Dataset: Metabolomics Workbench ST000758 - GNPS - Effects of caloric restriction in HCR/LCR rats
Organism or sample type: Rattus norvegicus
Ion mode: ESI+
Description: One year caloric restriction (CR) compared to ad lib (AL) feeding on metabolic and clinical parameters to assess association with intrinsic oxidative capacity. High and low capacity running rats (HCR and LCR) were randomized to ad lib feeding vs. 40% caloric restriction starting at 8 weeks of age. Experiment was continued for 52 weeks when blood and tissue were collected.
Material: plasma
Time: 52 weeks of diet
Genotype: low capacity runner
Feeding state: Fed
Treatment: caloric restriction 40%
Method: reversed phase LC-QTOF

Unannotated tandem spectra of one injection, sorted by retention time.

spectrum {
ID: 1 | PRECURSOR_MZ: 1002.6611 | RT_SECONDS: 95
> [104.1070:1]
> [184.0727:1]
> [496.3401:6]
> [510.3528:1]
> [518.3212:3]
> [754.9880:1]
> [910.5415:1]
> [991.6703:17]
> [992.6683:1]
> [999.4299:1]
> [1002.6548:100]
}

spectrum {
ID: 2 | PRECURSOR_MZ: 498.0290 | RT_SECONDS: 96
> [86.0979:6]
> [104.1075:23]
> [105.1111:8]
> [124.9996:9]
> [184.0732:100]
> [185.0761:41]
> [186.0774:23]
> [315.2793:4]
> [479.3314:16]
> [480.3351:35]
}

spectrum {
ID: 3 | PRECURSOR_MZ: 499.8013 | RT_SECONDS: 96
> [86.0970:9]
> [87.1018:6]
> [104.1091:28]
> [105.1109:15]
> [106.1145:6]
> [125.0000:10]
> [127.0043:8]
> [184.0729:100]
> [185.0744:51]
> [186.0780:58]
> [187.0830:15]
> [314.2754:6]
> [316.2811:10]
> [443.2725:17]
> [478.3311:5]
> [479.3336:5]
> [481.3364:80]
> [496.3376:35]
> [497.3432:17]
}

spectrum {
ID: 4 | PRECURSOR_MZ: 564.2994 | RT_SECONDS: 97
> [104.1104:10]
> [119.0872:16]
> [184.0762:5]
> [222.0323:7]
> [279.1174:12]
> [413.1949:12]
> [431.1879:10]
> [433.1484:5]
> [449.1709:8]
> [482.7376:28]
> [506.3540:18]
> [515.3161:8]
> [534.2932:100]
> [547.2157:12]
> [547.2464:17]
> [547.2668:23]
> [547.2966:9]
> [564.3014:32]
}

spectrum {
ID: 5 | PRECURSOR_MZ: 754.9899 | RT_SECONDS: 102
> [104.1081:9]
> [184.0737:11]
> [459.2501:18]
> [478.3280:7]
> [496.3411:82]
> [518.3224:85]
> [522.3572:4]
> [754.9894:100]
}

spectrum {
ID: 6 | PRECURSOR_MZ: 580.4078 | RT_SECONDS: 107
> [184.0735:11]
> [504.3456:6]
> [522.3550:100]
> [580.4070:13]
}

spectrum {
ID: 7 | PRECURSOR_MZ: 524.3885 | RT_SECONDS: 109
> [86.0977:4]
> [104.1078:25]
> [105.1115:10]
> [124.9996:6]
> [184.0735:100]
> [185.0766:43]
> [186.0780:28]
> [341.2979:5]
> [506.3512:63]
> [522.6793:5]
}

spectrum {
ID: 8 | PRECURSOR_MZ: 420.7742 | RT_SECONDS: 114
> [56.9658:5]
> [86.0931:8]
> [102.1284:12]
> [112.9892:7]
> [124.9958:10]
> [162.9443:28]
> [184.0721:64]
> [240.0995:38]
> [319.1972:100]
> [320.2044:40]
> [321.2071:47]
> [321.2161:8]
> [337.2081:72]
> [339.2263:20]
> [367.3337:17]
> [379.2043:4]
> [384.3226:26]
> [385.3635:35]
> [420.7769:73]
}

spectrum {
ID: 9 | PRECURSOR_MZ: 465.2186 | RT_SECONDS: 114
> [119.0872:10]
> [131.0869:5]
> [167.0593:7]
> [197.0720:10]
> [220.1240:33]
> [223.1468:6]
> [223.1595:5]
> [225.0650:5]
> [235.1478:100]
> [237.1630:24]
> [281.1089:12]
> [299.1182:6]
> [313.1314:11]
> [331.1464:56]
> [345.1984:5]
> [465.2173:17]
}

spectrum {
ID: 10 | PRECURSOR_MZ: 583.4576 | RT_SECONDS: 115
> [104.1098:5]
> [184.0715:7]
> [303.2263:100]
> [321.2262:7]
> [372.2325:5]
> [453.2298:5]
> [455.1428:5]
> [482.3611:10]
> [482.3940:5]
> [496.3372:39]
> [510.3598:17]
> [523.1976:5]
> [525.3617:12]
> [525.3999:4]
> [576.4194:6]
> [583.4578:15]
}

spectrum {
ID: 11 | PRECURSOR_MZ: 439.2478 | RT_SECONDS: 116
> [319.1941:100]
> [337.2042:26]
> [379.2158:18]
> [439.2477:9]
}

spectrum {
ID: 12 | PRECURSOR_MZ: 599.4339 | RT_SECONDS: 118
> [219.1728:4]
> [319.1930:100]
> [337.2048:26]
> [470.2285:6]
> [512.3574:12]
> [526.2847:5]
> [529.3293:5]
> [599.4332:72]
}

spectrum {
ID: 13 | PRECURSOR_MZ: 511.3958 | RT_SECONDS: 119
> [86.0979:4]
> [104.1081:25]
> [105.1112:7]
> [125.0005:6]
> [184.0739:100]
> [185.0769:32]
> [328.2925:7]
> [493.3489:56]
> [509.7264:5]
}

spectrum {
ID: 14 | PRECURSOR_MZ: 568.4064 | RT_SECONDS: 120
> [184.0732:12]
> [492.3453:6]
> [510.3552:100]
> [568.4056:11]
}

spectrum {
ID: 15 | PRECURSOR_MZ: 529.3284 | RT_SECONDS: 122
> [86.0953:1]
> [89.0602:1]
> [104.1070:5]
> [133.0855:1]
> [162.9464:1]
> [163.0160:1]
> [177.1129:1]
> [178.1162:1]
> [179.1228:1]
> [184.0737:2]
> [236.9833:1]
> [240.0997:2]
> [242.9132:1]
> [260.9271:1]
> [327.1885:1]
> [327.2953:1]
> [328.2003:1]
> [328.2110:1]
> [329.2007:4]
> [330.2094:4]
> [346.0113:1]
> [428.2283:1]
> [433.2058:1]
> [433.2797:1]
> [445.2012:4]
> [451.2131:1]
> [463.2052:1]
> [470.2666:1]
> [485.1933:1]
> [489.2222:1]
> [492.2752:1]
> [492.3427:13]
> [499.7899:7]
> [512.4179:3]
> [527.6348:1]
> [529.3297:100]
}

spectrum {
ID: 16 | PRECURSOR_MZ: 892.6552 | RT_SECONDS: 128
> [89.0618:1]
> [133.0870:1]
> [177.1116:1]
> [184.0702:1]
> [221.1362:1]
> [265.1590:1]
> [353.2196:1]
> [361.2267:4]
> [361.3685:1]
> [362.2372:2]
> [387.1801:1]
> [387.3220:1]
> [524.3760:1]
> [531.2693:3]
> [532.2867:1]
> [546.3532:2]
> [548.3002:2]
> [550.3106:1]
> [562.3278:2]
> [679.4138:8]
> [709.4526:1]
> [830.4646:1]
> [832.5141:1]
> [833.4216:1]
> [833.4505:1]
> [856.5686:1]
> [874.5007:1]
> [874.5474:3]
> [874.5706:1]
> [875.6207:1]
> [875.6459:1]
> [889.7180:1]
> [892.6566:100]
}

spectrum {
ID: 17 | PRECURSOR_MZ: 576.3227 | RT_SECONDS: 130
> [88.1129:25]
> [119.0849:8]
> [133.0648:2]
> [263.1263:3]
> [397.2006:3]
> [411.1804:2]
> [433.1642:1]
> [531.2740:17]
> [576.3236:100]
}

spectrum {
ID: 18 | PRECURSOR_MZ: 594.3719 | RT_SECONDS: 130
> [104.1078:1]
> [184.0722:24]
> [481.0449:5]
> [487.7885:1]
> [497.0719:18]
> [512.2167:3]
> [534.3729:1]
> [536.3724:13]
> [538.1052:4]
> [553.1470:1]
> [559.4610:4]
> [577.2632:1]
> [594.3747:100]
}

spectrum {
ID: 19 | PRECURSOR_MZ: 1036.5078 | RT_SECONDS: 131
> [397.2004:6]
> [531.2736:100]
> [548.2999:45]
> [1036.5072:28]
}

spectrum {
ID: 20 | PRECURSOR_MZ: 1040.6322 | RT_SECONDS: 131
> [508.3759:18]
> [509.3789:22]
> [510.3543:100]
> [531.2690:5]
> [533.2745:4]
> [1040.6349:26]
}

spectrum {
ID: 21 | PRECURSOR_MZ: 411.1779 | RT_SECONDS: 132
> [71.1006:3]
> [73.0706:3]
> [95.0861:4]
> [133.0637:62]
> [133.9602:3]
> [149.0228:27]
> [150.0313:4]
> [262.1514:7]
> [280.1592:6]
> [310.1543:4]
> [327.0733:6]
> [328.1821:6]
> [394.2345:23]
> [411.1800:100]
}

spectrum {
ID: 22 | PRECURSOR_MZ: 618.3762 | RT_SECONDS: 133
> [88.1128:25]
> [383.3264:1]
> [531.2786:2]
> [559.1731:2]
> [618.3795:100]
}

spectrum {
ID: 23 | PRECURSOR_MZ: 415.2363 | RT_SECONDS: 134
> [295.1938:100]
> [313.2054:48]
> [331.2127:6]
> [355.2179:37]
> [373.2284:10]
}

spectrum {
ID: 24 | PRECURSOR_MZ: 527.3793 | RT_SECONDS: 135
> [184.0728:32]
> [185.0759:17]
> [186.0765:22]
> [187.0815:4]
> [321.0272:1]
> [327.2162:2]
> [328.2055:2]
> [454.1148:2]
> [454.1317:2]
> [471.1050:2]
> [509.3668:4]
> [510.1887:21]
> [527.3796:100]
}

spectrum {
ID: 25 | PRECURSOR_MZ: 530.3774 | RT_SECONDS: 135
> [274.2747:2]
> [341.3054:18]
> [347.3140:7]
> [471.3062:33]
> [530.3797:100]
}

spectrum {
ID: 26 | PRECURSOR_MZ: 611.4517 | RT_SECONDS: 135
> [184.0724:25]
> [295.1942:96]
> [313.2057:45]
> [355.2155:13]
> [524.3714:71]
> [551.4350:100]
> [569.4467:19]
> [611.4531:15]
}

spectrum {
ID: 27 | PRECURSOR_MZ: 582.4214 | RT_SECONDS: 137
> [184.0734:26]
> [506.3598:4]
> [524.3706:100]
> [582.4260:11]
}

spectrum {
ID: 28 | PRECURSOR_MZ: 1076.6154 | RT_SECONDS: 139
> [487.2787:6]
> [546.3502:100]
> [819.5629:9]
> [820.5617:15]
> [1076.6237:39]
}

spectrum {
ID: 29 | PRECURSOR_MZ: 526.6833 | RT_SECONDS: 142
> [86.0980:6]
> [104.1082:28]
> [105.1113:11]
> [125.0003:8]
> [184.0740:100]
> [185.0769:48]
> [186.0781:34]
> [343.3115:7]
> [508.3672:71]
> [524.6917:7]
}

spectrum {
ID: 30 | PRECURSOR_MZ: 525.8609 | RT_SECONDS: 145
> [86.0984:6]
> [104.1087:23]
> [105.1118:6]
> [125.0009:10]
> [184.0744:100]
> [185.0774:29]
> [342.3092:6]
> [507.3649:46]
}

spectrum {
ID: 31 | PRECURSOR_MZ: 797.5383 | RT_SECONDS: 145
> [104.1079:6]
> [184.0736:9]
> [487.2798:14]
> [488.2831:6]
> [506.3627:9]
> [524.3715:76]
> [525.3738:25]
> [546.3537:83]
> [547.3560:33]
> [797.5372:100]
}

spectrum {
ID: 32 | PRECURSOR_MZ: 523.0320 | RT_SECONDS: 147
> [59.0613:4]
> [104.1082:27]
> [124.9989:5]
> [136.9339:6]
> [184.0744:100]
> [185.0737:9]
> [192.9548:7]
> [235.1466:4]
> [403.2160:26]
> [459.2280:17]
> [460.2189:12]
> [463.2272:9]
> [492.2972:12]
> [501.3069:9]
> [506.3564:36]
> [506.3769:15]
}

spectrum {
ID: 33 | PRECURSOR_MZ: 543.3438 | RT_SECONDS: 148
> [86.0977:1]
> [104.1078:9]
> [162.9469:1]
> [184.0736:1]
> [240.1003:1]
> [316.9496:1]
> [323.2269:1]
> [330.2098:1]
> [341.3049:3]
> [373.1935:1]
> [447.2188:1]
> [447.2884:1]
> [459.2183:2]
> [477.2307:1]
> [503.2461:1]
> [504.8007:1]
> [506.2911:3]
> [506.3596:11]
> [513.8072:6]
> [541.6052:1]
> [543.3451:100]
}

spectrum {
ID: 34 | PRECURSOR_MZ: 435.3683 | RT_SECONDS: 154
> [89.0616:55]
> [133.0870:60]
> [177.1134:20]
> [184.0786:4]
> [239.1503:100]
> [333.0141:6]
> [393.2496:18]
> [417.2751:19]
> [417.3394:19]
> [435.3658:82]
}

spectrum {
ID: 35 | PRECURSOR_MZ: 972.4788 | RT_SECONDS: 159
> [581.2431:16]
> [637.3052:100]
> [638.3102:5]
> [654.3322:31]
> [972.4829:19]
}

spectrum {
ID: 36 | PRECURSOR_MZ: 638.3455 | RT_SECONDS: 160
> [337.0240:7]
> [393.0863:6]
> [394.0897:5]
> [470.1218:4]
> [525.1804:9]
> [526.1831:28]
> [581.2422:16]
> [582.2468:100]
> [621.3085:6]
}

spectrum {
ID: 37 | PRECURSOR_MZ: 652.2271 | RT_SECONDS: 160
> [184.0728:26]
> [185.0712:6]
> [338.0216:5]
> [526.1747:9]
> [582.2454:10]
> [635.2915:100]
> [637.3126:11]
}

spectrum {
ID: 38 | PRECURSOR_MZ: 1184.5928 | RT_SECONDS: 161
> [397.2006:5]
> [531.2745:100]
> [548.3003:10]
> [637.3025:8]
> [1184.6002:41]
}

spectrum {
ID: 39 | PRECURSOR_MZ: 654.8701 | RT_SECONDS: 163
> [337.0237:7]
> [393.0864:7]
> [469.1169:4]
> [525.1800:21]
> [526.1839:5]
> [581.2419:70]
> [582.2462:21]
> [637.3036:100]
> [638.3093:60]
}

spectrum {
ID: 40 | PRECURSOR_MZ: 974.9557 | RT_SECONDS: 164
> [581.2421:16]
> [582.2432:6]
> [583.2463:5]
> [637.3042:100]
> [638.3077:36]
> [639.3112:29]
> [640.3121:14]
> [654.3309:18]
> [655.3314:8]
> [656.3336:6]
> [659.2838:63]
> [974.9609:65]
}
